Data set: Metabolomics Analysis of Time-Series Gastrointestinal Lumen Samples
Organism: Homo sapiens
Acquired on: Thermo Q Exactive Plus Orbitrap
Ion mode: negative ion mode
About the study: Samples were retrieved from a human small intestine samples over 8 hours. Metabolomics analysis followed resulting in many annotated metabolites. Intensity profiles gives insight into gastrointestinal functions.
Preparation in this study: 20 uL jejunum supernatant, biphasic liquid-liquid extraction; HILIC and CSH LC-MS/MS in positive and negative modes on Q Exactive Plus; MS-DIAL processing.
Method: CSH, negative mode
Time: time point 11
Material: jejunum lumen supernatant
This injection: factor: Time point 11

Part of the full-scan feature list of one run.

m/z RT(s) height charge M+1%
124.8225 28 3.5e5 - -
509.3093 28 9.8e5 - -
144.0437 28 8.8e5 - -
309.1690 28 5.1e5 - -
612.3101 28 5.0e5 - -
463.3050 28 3.4e5 - -
327.0859 29 8.8e5 - -
379.1277 29 6.8e5 - -
285.0391 29 5.8e5 - -
138.0178 29 3.5e5 - -
539.3196 29 3.3e5 - -
377.2708 29 3.1e5 - -
277.1431 29 2.2e5 - -
213.1481 29 1.8e5 - -
161.0226 29 1.1e5 - -
126.9995 29 7.1e5 - -
555.2970 29 4.1e5 - -
371.0520 29 2.6e5 - -
480.2765 29 2.5e5 - -
341.0860 29 2.3e5 - -
335.1849 29 2.1e5 - -
278.0447 29 2.0e5 - -
176.0337 29 1.4e5 - -
177.0177 29 1.4e5 - -
387.0245 29 1.3e5 - -
207.0283 29 1.2e5 - -
491.3355 29 1.0e5 - -
215.0312 30 7.4e5 - -
513.2865 30 4.1e5 - -
398.0708 30 3.6e5 - -
177.0540 30 3.1e5 - -
352.1020 30 2.3e5 - -
309.2058 30 2.2e5 - -
217.0280 30 2.0e5 - -
415.1029 30 1.9e5 - -
366.0891 30 1.3e5 - -
143.0194 30 1.1e5 - -
311.0547 30 2.9e5 - -
367.1015 30 2.7e5 - -
130.0644 30 2.1e5 - -
